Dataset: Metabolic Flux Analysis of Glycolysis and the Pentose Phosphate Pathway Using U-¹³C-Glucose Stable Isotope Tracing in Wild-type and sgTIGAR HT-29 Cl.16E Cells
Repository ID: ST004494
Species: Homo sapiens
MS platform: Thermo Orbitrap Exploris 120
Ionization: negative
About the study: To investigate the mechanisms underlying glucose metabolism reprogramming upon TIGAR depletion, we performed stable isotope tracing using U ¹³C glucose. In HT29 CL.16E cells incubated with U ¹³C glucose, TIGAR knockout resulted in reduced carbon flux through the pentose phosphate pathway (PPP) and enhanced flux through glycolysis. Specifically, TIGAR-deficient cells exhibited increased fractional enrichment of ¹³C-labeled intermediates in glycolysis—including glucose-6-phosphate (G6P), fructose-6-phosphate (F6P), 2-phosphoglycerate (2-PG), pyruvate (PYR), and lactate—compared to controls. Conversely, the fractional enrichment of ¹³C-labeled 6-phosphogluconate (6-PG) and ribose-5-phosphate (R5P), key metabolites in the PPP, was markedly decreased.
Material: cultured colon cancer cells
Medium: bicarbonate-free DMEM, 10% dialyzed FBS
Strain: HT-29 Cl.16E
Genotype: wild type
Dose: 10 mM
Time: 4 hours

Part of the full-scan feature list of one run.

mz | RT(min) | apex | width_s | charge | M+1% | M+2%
96.960 | 6.24 | 1.8e6 | 3 | - | - | -
521.990 | 6.24 | 1.1e6 | 3 | 2 | 62 | -
236.023 | 6.24 | 7.8e5 | 3 | 1 | 12 | 21
112.012 | 6.24 | 7.7e5 | 4 | - | - | -
549.940 | 6.24 | 7.6e5 | 6 | - | - | -
264.980 | 6.24 | 4.3e5 | 3 | - | - | -
806.942 | 6.24 | 3.5e5 | 5 | 1 | 36 | -
265.148 | 6.24 | 2.7e5 | 5 | - | - | -
727.212 | 6.24 | 2.6e5 | 2 | - | - | -
218.013 | 6.24 | 2.5e5 | 2 | - | - | -
408.012 | 6.24 | 2.4e5 | 5 | - | - | -
447.992 | 6.24 | 2.0e5 | 4 | - | - | -
783.964 | 6.25 | 9.9e5 | 4 | 2 | 72 | -
266.982 | 6.25 | 9.9e5 | 4 | 2 | 24 | -
533.475 | 6.25 | 6.9e5 | 3 | 1 | 34 | -
466.002 | 6.25 | 5.5e5 | 4 | 1 | 18 | 20
711.023 | 6.25 | 4.6e5 | 4 | 1 | 41 | 18
787.474 | 6.25 | 4.4e5 | 4 | 2 | 71 | -
610.963 | 6.25 | 4.3e5 | 5 | - | - | -
554.957 | 6.25 | 4.3e5 | 6 | 1 | 41 | -
590.989 | 6.25 | 3.9e5 | 4 | - | - | -
471.019 | 6.25 | 3.4e5 | 3 | 1 | 34 | -
607.924 | 6.25 | 2.9e5 | 4 | - | - | -
562.906 | 6.25 | 2.8e5 | 6 | - | - | -
808.450 | 6.25 | 2.7e5 | 3 | - | - | -
612.941 | 6.25 | 2.7e5 | 3 | 1 | 32 | -
296.882 | 6.25 | 2.6e5 | 4 | - | - | -
396.917 | 6.25 | 2.6e5 | 2 | - | - | -
724.201 | 6.25 | 2.4e5 | 2 | - | - | -
550.985 | 6.25 | 2.2e5 | 4 | 1 | 49 | -
539.949 | 6.25 | 2.1e5 | 4 | 2 | 54 | -
689.054 | 6.25 | 2.1e5 | 8 | - | - | -
510.002 | 6.25 | 1.5e6 | 5 | - | - | -
528.458 | 6.25 | 1.4e6 | 2 | 2 | 102 | -
508.998 | 6.25 | 1.1e6 | 5 | - | - | -
794.952 | 6.25 | 7.2e5 | 3 | 2 | 78 | -
786.473 | 6.25 | 5.6e5 | 3 | 2 | 100 | -
797.460 | 6.25 | 4.7e5 | 4 | 2 | 105 | -
541.958 | 6.25 | 3.7e5 | 3 | 1 | 52 | -
792.443 | 6.25 | 3.6e5 | 4 | 2 | 101 | -
346.056 | 6.25 | 3.1e5 | 4 | - | - | -
1034.953 | 6.25 | 2.3e5 | 5 | - | - | -
304.471 | 6.25 | 2.3e5 | 2 | 2 | 62 | -
669.970 | 6.25 | 2.0e5 | 4 | 1 | 57 | -
312.464 | 6.25 | 2.0e5 | 4 | - | - | -
264.474 | 6.26 | 1.5e6 | 4 | 2 | 17 | -
203.087 | 6.26 | 8.4e5 | 4 | - | - | -
545.968 | 6.26 | 3.9e5 | 4 | 1 | 30 | -
278.872 | 6.26 | 3.5e5 | 4 | - | - | -
1039.970 | 6.26 | 3.3e5 | 4 | 1 | 70 | -
534.972 | 6.26 | 2.3e5 | 3 | - | - | -
550.942 | 6.26 | 2.2e5 | 5 | - | - | -
508.012 | 6.26 | 2.2e5 | 4 | 1 | 30 | -
803.438 | 6.26 | 2.1e5 | 5 | 2 | 85 | -
611.958 | 6.26 | 2.0e5 | 6 | - | - | -
202.079 | 6.26 | 1.7e6 | 4 | 1 | 15 | -
609.961 | 6.26 | 1.5e6 | 6 | - | - | -
591.993 | 6.26 | 7.7e5 | 4 | - | - | -
195.033 | 6.26 | 7.4e5 | 3 | - | - | -
781.456 | 6.26 | 5.3e5 | 3 | 2 | 75 | -
412.911 | 6.26 | 4.6e5 | 4 | - | - | -
565.955 | 6.26 | 4.6e5 | 4 | - | - | -
625.935 | 6.26 | 3.8e5 | 6 | - | - | -
808.952 | 6.26 | 2.6e5 | 4 | 2 | 90 | -
85.029 | 6.26 | 2.4e5 | 5 | - | - | -
88.040 | 6.26 | 2.2e5 | 9 | - | - | -
807.444 | 6.26 | 2.0e5 | 4 | - | - | -
567.923 | 6.26 | 2.0e5 | 5 | - | - | -
158.939 | 6.26 | 1.8e5 | 4 | - | - | -
541.456 | 6.27 | 5.0e5 | 3 | 1 | 45 | -
538.948 | 6.27 | 4.4e5 | 3 | 2 | 55 | -
788.980 | 6.27 | 2.1e5 | 3 | - | - | -
217.003 | 6.27 | 1.3e6 | 7 | 1 | 9 | -
113.015 | 6.27 | 8.0e5 | 4 | - | - | -
805.944 | 6.27 | 3.4e5 | 5 | 2 | 103 | -
615.980 | 6.27 | 3.3e5 | 6 | 1 | 31 | -
570.972 | 6.27 | 2.7e5 | 4 | - | - | -
96.970 | 6.28 | 7.6e5 | 4 | - | - | -
235.974 | 6.28 | 3.0e5 | 6 | - | - | -
196.036 | 6.28 | 3.7e5 | 3 | - | - | -
603.957 | 6.28 | 2.2e5 | 7 | - | - | -
345.009 | 6.28 | 3.4e5 | 7 | - | - | -
168.989 | 6.29 | 5.4e5 | 9 | - | - | -
196.895 | 6.29 | 4.8e5 | 8 | - | - | -
85.029 | 6.29 | 2.2e5 | 6 | - | - | -
532.987 | 6.30 | 1.1e6 | 9 | 1 | 24 | 9
543.944 | 6.30 | 1.8e5 | 9 | - | - | -
527.970 | 6.31 | 1.8e6 | 9 | 1 | 16 | -
196.036 | 6.31 | 4.1e5 | 2 | - | - | -
175.016 | 6.31 | 2.8e5 | 9 | - | - | -
691.964 | 6.31 | 1.8e5 | 8 | - | - | -
538.955 | 6.31 | 2.4e5 | 4 | - | - | -
113.016 | 6.32 | 8.4e5 | 3 | - | - | -
78.959 | 6.32 | 1.7e6 | 4 | - | - | -
425.081 | 6.32 | 1.6e6 | 4 | 1 | 15 | 29
261.011 | 6.32 | 6.0e5 | 2 | - | - | -
360.048 | 6.32 | 2.2e5 | 2 | - | - | -
320.056 | 6.32 | 1.9e5 | 2 | - | - | -
254.991 | 6.33 | 1.2e6 | 2 | 1 | 8 | -
173.009 | 6.33 | 5.1e5 | 10 | 1 | 12 | -
342.080 | 6.33 | 2.6e5 | 2 | - | - | -
132.030 | 6.33 | 2.0e5 | 3 | - | - | -
141.017 | 6.33 | 1.3e6 | 6 | - | - | -
247.057 | 6.33 | 8.4e5 | 3 | 1 | 14 | 13
386.033 | 6.33 | 7.2e5 | 2 | 1 | 13 | 25
631.941 | 6.33 | 1.9e5 | 8 | - | - | -
112.012 | 6.33 | 9.8e5 | 8 | - | - | -
192.023 | 6.33 | 7.8e5 | 11 | - | - | -
96.970 | 6.33 | 6.9e5 | 10 | - | - | -
114.019 | 6.33 | 3.7e5 | 9 | - | - | -
113.036 | 6.33 | 2.9e5 | 3 | - | - | -
129.019 | 6.34 | 2.8e5 | 10 | - | - | -
195.033 | 6.35 | 1.1e6 | 7 | - | - | -
549.952 | 6.35 | 5.2e5 | 7 | - | - | -
294.993 | 6.35 | 4.1e5 | 6 | 1 | 11 | -
115.022 | 6.35 | 3.2e5 | 9 | - | - | -
297.000 | 6.35 | 2.0e5 | 7 | - | - | -
303.083 | 6.35 | 1.1e6 | 3 | 1 | 12 | 12
194.030 | 6.35 | 5.1e5 | 2 | - | - | -
236.988 | 6.35 | 4.4e5 | 7 | - | - | -
87.009 | 6.35 | 4.2e5 | 11 | - | - | -
187.996 | 6.35 | 3.4e5 | 2 | - | - | -
631.956 | 6.35 | 1.9e5 | 8 | - | - | -
554.969 | 6.36 | 2.6e5 | 8 | - | - | -
113.016 | 6.37 | 7.0e5 | 1 | - | - | -
317.099 | 6.37 | 5.7e5 | 2 | 1 | 13 | -
88.988 | 6.37 | 4.2e5 | 11 | - | - | -
288.950 | 6.37 | 2.0e5 | 8 | - | - | -
146.966 | 6.38 | 3.2e5 | 2 | - | - | -
134.047 | 6.39 | 9.7e5 | 7 | - | - | -
261.073 | 6.39 | 1.7e6 | 3 | 1 | 12 | 11
141.017 | 6.39 | 1.6e6 | 5 | - | - | -
135.021 | 6.39 | 1.4e6 | 16 | - | - | -
117.010 | 6.39 | 4.7e5 | 6 | - | - | -
137.028 | 6.39 | 3.5e5 | 4 | - | - | -
354.061 | 6.40 | 1.4e6 | 3 | 1 | 12 | 27
134.895 | 6.40 | 3.7e5 | 6 | - | - | -
275.089 | 6.40 | 3.5e5 | 3 | 1 | 12 | 19
376.043 | 6.40 | 2.4e5 | 2 | 1 | 12 | 22
289.068 | 6.41 | 1.9e5 | 3 | 1 | 10 | -
271.057 | 6.41 | 6.9e5 | 3 | 1 | 11 | -
116.929 | 6.42 | 9.0e5 | 9 | - | - | -
272.883 | 6.42 | 3.1e5 | 12 | - | - | -
143.991 | 6.42 | 2.3e5 | 4 | - | - | -
402.011 | 6.42 | 8.2e5 | 3 | 1 | 11 | 3
195.906 | 6.42 | 3.4e5 | 13 | - | - | -
407.028 | 6.42 | 2.5e5 | 3 | 1 | 26 | 25
615.107 | 6.43 | 4.3e5 | 3 | 1 | 44 | 17
610.090 | 6.43 | 4.8e5 | 3 | 1 | 14 | 7
282.958 | 6.44 | 2.0e5 | 11 | - | - | -
141.017 | 6.45 | 1.8e6 | 3 | - | - | -
143.991 | 6.45 | 2.6e5 | 3 | - | - | -
146.966 | 6.45 | 8.5e5 | 7 | - | - | -
134.895 | 6.47 | 3.8e5 | 5 | - | - | -
620.020 | 6.48 | 9.7e5 | 3 | 1 | 17 | 5
747.085 | 6.48 | 7.8e5 | 3 | 1 | 21 | 7
764.050 | 6.48 | 7.1e5 | 3 | 1 | 25 | 7
117.010 | 6.48 | 3.6e5 | 5 | 1 | 6 | -
625.037 | 6.48 | 2.8e5 | 3 | 1 | 16 | -
752.102 | 6.48 | 2.1e5 | 3 | 1 | 38 | 12
195.033 | 6.48 | 9.4e5 | 2 | - | - | -
769.067 | 6.48 | 2.3e5 | 3 | 1 | 27 | 8
305.023 | 6.48 | 1.8e5 | 11 | - | - | -
115.022 | 6.50 | 3.2e5 | 3 | - | - | -
197.040 | 6.50 | 2.0e5 | 3 | - | - | -
141.017 | 6.51 | 1.7e6 | 2 | - | - | -
96.970 | 6.51 | 4.3e5 | 2 | - | - | -
143.991 | 6.51 | 2.7e5 | 3 | - | - | -
134.895 | 6.51 | 3.6e5 | 2 | - | - | -
113.016 | 6.51 | 1.5e6 | 3 | - | - | -
114.019 | 6.52 | 1.3e6 | 1 | - | - | -
173.009 | 6.52 | 4.6e5 | 1 | - | - | -
88.012 | 6.52 | 2.5e5 | 1 | - | - | -
115.022 | 6.52 | 1.5e6 | 1 | - | - | -
610.113 | 6.53 | 4.5e5 | 4 | - | - | -
612.120 | 6.53 | 2.7e5 | 4 | 1 | 35 | -
87.009 | 6.53 | 9.3e5 | 1 | - | - | -
116.026 | 6.54 | 8.2e5 | 4 | - | - | -
177.023 | 6.54 | 4.5e5 | 1 | - | - | -
129.019 | 6.54 | 4.2e5 | 2 | - | - | -
73.030 | 6.54 | 2.9e5 | 3 | - | - | -
296.004 | 6.55 | 4.9e5 | 3 | 1 | 16 | 56
293.997 | 6.55 | 4.8e5 | 3 | - | - | -
337.041 | 6.55 | 4.5e5 | 4 | 1 | 15 | -
300.010 | 6.55 | 4.3e5 | 3 | 1 | 24 | -
372.971 | 6.55 | 3.2e5 | 2 | - | - | -
299.007 | 6.55 | 6.8e5 | 4 | - | - | -
531.942 | 6.55 | 5.5e5 | 4 | 1 | 33 | 29
374.977 | 6.55 | 3.1e5 | 3 | 1 | 23 | -
548.907 | 6.55 | 2.1e5 | 3 | - | - | -
341.054 | 6.55 | 2.0e5 | 4 | - | - | -
526.925 | 6.56 | 5.4e5 | 4 | 1 | 18 | 15
339.047 | 6.56 | 4.6e5 | 3 | 1 | 28 | -
89.015 | 6.56 | 2.7e5 | 3 | - | - | -
591.951 | 6.56 | 3.4e5 | 4 | 1 | 39 | -
531.929 | 6.56 | 2.4e5 | 4 | 1 | 51 | -
298.010 | 6.56 | 2.0e5 | 3 | - | - | -
504.943 | 6.56 | 1.5e6 | 4 | 1 | 12 | 6
173.009 | 6.56 | 1.1e6 | 3 | - | - | -
251.962 | 6.56 | 8.7e5 | 5 | - | - | -
511.967 | 6.56 | 5.3e5 | 4 | 1 | 38 | -
73.030 | 6.56 | 4.8e5 | 4 | - | - | -
496.454 | 6.56 | 4.6e5 | 3 | 2 | 52 | -
255.473 | 6.56 | 4.0e5 | 4 | 2 | 39 | -
410.914 | 6.56 | 2.8e5 | 5 | - | - | -
202.026 | 6.56 | 2.1e5 | 6 | - | - | -
509.960 | 6.57 | 1.5e6 | 4 | 1 | 29 | 6
111.020 | 6.57 | 1.1e6 | 4 | 1 | 14 | 19
117.019 | 6.57 | 9.3e5 | 2 | - | - | -
571.977 | 6.57 | 7.2e5 | 5 | 1 | 48 | 13
410.018 | 6.57 | 6.1e5 | 5 | 1 | 42 | -
415.931 | 6.57 | 5.1e5 | 5 | - | - | -
201.026 | 6.57 | 1.7e6 | 6 | 1 | 7 | 18
486.975 | 6.57 | 6.7e5 | 3 | - | - | -
392.903 | 6.57 | 6.1e5 | 6 | 1 | 15 | 17
168.989 | 6.57 | 5.4e5 | 19 | - | - | -
586.934 | 6.57 | 3.3e5 | 4 | 1 | 23 | -
526.913 | 6.57 | 2.8e5 | 4 | - | - | -
498.963 | 6.57 | 2.3e5 | 3 | 2 | 92 | -
78.959 | 6.58 | 1.4e6 | 4 | - | - | -
397.920 | 6.58 | 8.8e5 | 5 | - | - | -
507.446 | 6.58 | 2.6e5 | 3 | 1 | 36 | -
518.437 | 6.58 | 2.2e5 | 3 | - | - | -
504.931 | 6.58 | 2.1e5 | 3 | - | - | -
493.946 | 6.58 | 2.1e5 | 3 | - | - | -
254.470 | 6.58 | 8.7e5 | 5 | 2 | 38 | -
255.469 | 6.58 | 2.2e5 | 2 | - | - | -
235.974 | 6.58 | 1.9e5 | 8 | - | - | -
509.948 | 6.59 | 2.7e5 | 4 | - | - | -
173.009 | 6.59 | 1.4e6 | 2 | - | - | -
78.959 | 6.59 | 1.4e6 | 3 | - | - | -
175.016 | 6.60 | 1.3e6 | 5 | - | - | -
178.026 | 6.60 | 3.7e5 | 10 | - | - | -
132.029 | 6.60 | 2.4e5 | 9 | - | - | -
558.137 | 6.60 | 1.9e5 | 3 | - | - | -
197.040 | 6.60 | 1.6e6 | 10 | 1 | 10 | -
554.123 | 6.60 | 7.3e5 | 3 | 1 | 27 | -
175.025 | 6.60 | 6.9e5 | 2 | - | - | -
131.026 | 6.60 | 4.0e5 | 8 | - | - | -
130.023 | 6.60 | 4.0e5 | 10 | - | - | -
562.051 | 6.60 | 3.7e5 | 3 | 2 | 98 | -
135.021 | 6.61 | 6.8e5 | 2 | - | - | -
556.130 | 6.61 | 4.2e5 | 2 | 1 | 40 | -
559.040 | 6.61 | 3.5e5 | 3 | - | - | -
89.015 | 6.61 | 3.1e5 | 7 | - | - | -
87.009 | 6.61 | 1.4e6 | 9 | - | - | -
116.026 | 6.61 | 9.0e5 | 6 | - | - | -
88.012 | 6.61 | 7.7e5 | 6 | - | - | -
157.014 | 6.61 | 5.7e5 | 3 | - | - | -
86.033 | 6.61 | 5.7e5 | 10 | - | - | -
308.575 | 6.61 | 3.1e5 | 3 | - | - | -
173.009 | 6.61 | 1.6e6 | 3 | 1 | 11 | -
129.019 | 6.61 | 7.8e5 | 6 | - | - | -
112.052 | 6.61 | 7.6e5 | 32 | - | - | -
177.023 | 6.61 | 5.6e5 | 7 | - | - | -
85.029 | 6.61 | 5.6e5 | 7 | - | - | -
561.549 | 6.61 | 5.0e5 | 3 | - | - | -
317.063 | 6.61 | 4.1e5 | 3 | - | - | -
296.565 | 6.61 | 2.6e5 | 3 | - | - | -
87.036 | 6.61 | 2.2e5 | 6 | - | - | -
74.025 | 6.61 | 2.1e5 | 4 | - | - | -
286.050 | 6.61 | 2.1e5 | 4 | - | - | -
152.787 | 6.61 | 2.0e5 | 2 | - | - | -
316.060 | 6.62 | 7.9e5 | 4 | 2 | 22 | -
558.038 | 6.62 | 6.6e5 | 3 | 2 | 47 | -
560.546 | 6.62 | 5.0e5 | 4 | 2 | 61 | -
179.046 | 6.62 | 4.3e5 | 3 | - | - | -
318.066 | 6.62 | 2.4e5 | 2 | - | - | -
254.078 | 6.62 | 1.4e6 | 4 | - | - | -
128.035 | 6.62 | 1.3e6 | 4 | - | - | -
308.083 | 6.62 | 9.8e5 | 4 | 1 | 31 | 11
308.073 | 6.62 | 8.9e5 | 4 | - | - | -
297.067 | 6.62 | 5.6e5 | 4 | 2 | 51 | -
276.102 | 6.62 | 4.9e5 | 4 | - | - | -
482.102 | 6.62 | 3.9e5 | 3 | - | - | -
342.062 | 6.62 | 3.4e5 | 3 | 1 | 36 | -
90.019 | 6.62 | 2.4e5 | 9 | - | - | -
197.057 | 6.62 | 2.1e5 | 4 | - | - | -
152.787 | 6.62 | 1.9e5 | 2 | - | - | -
175.016 | 6.63 | 1.5e6 | 4 | - | - | -
203.087 | 6.63 | 1.2e6 | 4 | - | - | -
143.046 | 6.63 | 1.0e6 | 4 | - | - | -
281.038 | 6.63 | 5.4e5 | 5 | - | - | -
670.070 | 6.63 | 3.6e5 | 2 | - | - | -
288.066 | 6.63 | 2.5e5 | 3 | - | - | -
146.046 | 6.63 | 2.4e5 | 2 | - | - | -
296.063 | 6.63 | 1.4e6 | 4 | - | - | -
201.071 | 6.63 | 8.1e5 | 4 | - | - | -
256.085 | 6.63 | 4.1e5 | 4 | 1 | 27 | -
310.090 | 6.63 | 3.1e5 | 4 | - | - | -
619.158 | 6.63 | 2.9e5 | 5 | - | - | -
210.088 | 6.63 | 2.9e5 | 3 | - | - | -
130.042 | 6.63 | 2.6e5 | 4 | - | - | -
120.032 | 6.63 | 2.3e5 | 3 | - | - | -
326.043 | 6.63 | 2.2e5 | 5 | - | - | -
559.541 | 6.63 | 2.1e5 | 3 | - | - | -
203.074 | 6.63 | 1.9e5 | 3 | - | - | -
255.082 | 6.64 | 1.9e5 | 4 | - | - | -
88.040 | 6.64 | 1.8e5 | 9 | - | - | -
130.999 | 6.64 | 4.2e5 | 10 | - | - | -
309.077 | 6.64 | 3.3e5 | 3 | - | - | -
298.070 | 6.64 | 3.1e5 | 3 | - | - | -
70.348 | 6.64 | 2.0e5 | 3 | - | - | -
637.141 | 6.65 | 9.7e5 | 7 | 1 | 49 | 30
636.137 | 6.65 | 8.7e5 | 6 | - | - | -
649.101 | 6.65 | 4.6e5 | 6 | 1 | 30 | 47
95.025 | 6.65 | 3.5e5 | 4 | - | - | -
91.050 | 6.65 | 2.3e5 | 17 | - | - | -
133.005 | 6.65 | 2.3e5 | 10 | - | - | -
78.959 | 6.65 | 8.1e5 | 4 | - | - | -
88.012 | 6.65 | 5.5e5 | 4 | - | - | -
176.019 | 6.65 | 3.6e5 | 9 | - | - | -
129.019 | 6.66 | 6.7e5 | 2 | - | - | -
641.091 | 6.66 | 1.9e5 | 227 | - | - | -
363.992 | 6.66 | 1.9e5 | 3 | - | - | -
334.026 | 6.67 | 3.4e5 | 4 | - | - | -
669.072 | 6.67 | 9.5e5 | 3 | 1 | 48 | 52
333.029 | 6.67 | 9.0e5 | 4 | 2 | 22 | -
361.996 | 6.67 | 3.6e5 | 3 | - | - | -
334.032 | 6.68 | 5.0e5 | 2 | 2 | 34 | -
671.080 | 6.68 | 3.9e5 | 4 | 1 | 61 | 50
335.030 | 6.68 | 2.1e5 | 4 | 2 | 33 | -
689.046 | 6.68 | 2.2e5 | 3 | 1 | 39 | 46
655.109 | 6.69 | 1.2e6 | 5 | 1 | 27 | -
659.123 | 6.69 | 3.0e5 | 4 | 1 | 45 | 28
657.116 | 6.69 | 6.3e5 | 5 | 1 | 39 | -
194.030 | 6.70 | 1.8e6 | 2 | - | - | -
442.017 | 6.70 | 6.9e5 | 5 | 1 | 19 | -
447.034 | 6.70 | 6.4e5 | 4 | 1 | 43 | 15
677.090 | 6.70 | 5.4e5 | 3 | 1 | 33 | -
236.988 | 6.70 | 2.3e5 | 4 | - | - | -
135.021 | 6.70 | 7.6e5 | 5 | - | - | -
201.026 | 6.70 | 6.7e5 | 37 | - | - | -
679.098 | 6.70 | 3.4e5 | 3 | 1 | 33 | 37
133.014 | 6.71 | 1.8e6 | 4 | - | - | -
141.017 | 6.71 | 1.5e6 | 4 | - | - | -
194.906 | 6.71 | 1.5e6 | 1 | - | - | -
189.040 | 6.71 | 3.2e5 | 3 | - | - | -
78.959 | 6.72 | 7.1e5 | 4 | - | - | -
141.017 | 6.73 | 1.7e6 | 4 | - | - | -
146.966 | 6.74 | 6.2e5 | 3 | - | - | -
272.883 | 6.74 | 3.1e5 | 4 | - | - | -
195.906 | 6.75 | 3.3e5 | 6 | - | - | -
114.019 | 6.75 | 8.4e5 | 2 | - | - | -
115.022 | 6.76 | 7.8e5 | 1 | - | - | -
474.064 | 6.76 | 3.3e5 | 4 | - | - | -
112.012 | 6.76 | 1.8e6 | 2 | - | - | -
196.036 | 6.76 | 1.6e6 | 1 | - | - | -
452.082 | 6.77 | 1.6e6 | 4 | 1 | 15 | 4
312.950 | 6.77 | 2.9e5 | 4 | - | - | -
114.019 | 6.78 | 1.3e6 | 2 | - | - | -
115.022 | 6.78 | 1.0e6 | 4 | - | - | -
173.009 | 6.78 | 7.5e5 | 4 | - | - | -
87.009 | 6.78 | 6.3e5 | 5 | - | - | -
116.026 | 6.78 | 4.0e5 | 2 | - | - | -
129.019 | 6.78 | 3.7e5 | 3 | - | - | -
85.029 | 6.78 | 3.1e5 | 5 | - | - | -
88.012 | 6.78 | 2.7e5 | 5 | - | - | -
86.033 | 6.78 | 2.2e5 | 4 | - | - | -
295.984 | 6.78 | 4.3e5 | 4 | - | - | -
299.007 | 6.78 | 3.1e5 | 4 | - | - | -
130.999 | 6.78 | 2.0e5 | 4 | - | - | -
296.004 | 6.78 | 2.0e5 | 4 | - | - | -
130.023 | 6.78 | 1.9e5 | 4 | - | - | -
636.035 | 6.78 | 1.9e5 | 5 | 1 | 38 | -
612.046 | 6.79 | 1.4e6 | 4 | 1 | 25 | 26
584.044 | 6.79 | 1.3e6 | 3 | - | - | -
290.968 | 6.79 | 1.0e6 | 3 | 1 | 8 | -
635.031 | 6.79 | 2.5e5 | 4 | - | - | -
303.011 | 6.79 | 2.2e5 | 4 | - | - | -
408.012 | 6.79 | 1.0e6 | 4 | 1 | 23 | 23
589.061 | 6.79 | 1.0e6 | 3 | - | - | -
618.020 | 6.79 | 3.6e5 | 4 | - | - | -
622.990 | 6.79 | 3.4e5 | 5 | - | - | -
606.026 | 6.79 | 2.1e5 | 4 | - | - | -
192.023 | 6.79 | 1.3e6 | 4 | - | - | -
294.993 | 6.79 | 1.0e6 | 4 | - | - | -
297.000 | 6.79 | 8.5e5 | 4 | 1 | 18 | -
78.959 | 6.79 | 5.8e5 | 5 | - | - | -
116.026 | 6.79 | 3.3e5 | 2 | - | - | -
323.029 | 6.79 | 3.3e5 | 4 | 1 | 17 | -
620.528 | 6.79 | 3.0e5 | 4 | 2 | 47 | -
88.988 | 6.79 | 2.7e5 | 9 | - | - | -
337.040 | 6.79 | 2.1e5 | 4 | - | - | -
181.045 | 6.79 | 1.9e5 | 4 | - | - | -
629.011 | 6.80 | 1.9e6 | 5 | 1 | 13 | 7
175.016 | 6.80 | 7.6e5 | 1 | 1 | 18 | -
634.028 | 6.80 | 7.6e5 | 5 | - | - | -
197.040 | 6.80 | 6.4e5 | 4 | - | - | -
112.052 | 6.80 | 6.1e5 | 163 | - | - | -
118.041 | 6.80 | 3.6e5 | 4 | - | - | -
608.033 | 6.80 | 3.1e5 | 4 | - | - | -
293.997 | 6.80 | 2.7e5 | 4 | - | - | -
89.043 | 6.80 | 2.3e5 | 4 | - | - | -
601.009 | 6.80 | 6.5e5 | 4 | - | - | -
96.970 | 6.80 | 3.3e5 | 30 | - | - | -
644.987 | 6.80 | 2.7e5 | 5 | - | - | -
203.087 | 6.80 | 2.7e5 | 4 | - | - | -
615.010 | 6.80 | 2.0e5 | 3 | - | - | -
650.993 | 6.81 | 6.6e5 | 5 | 1 | 9 | -
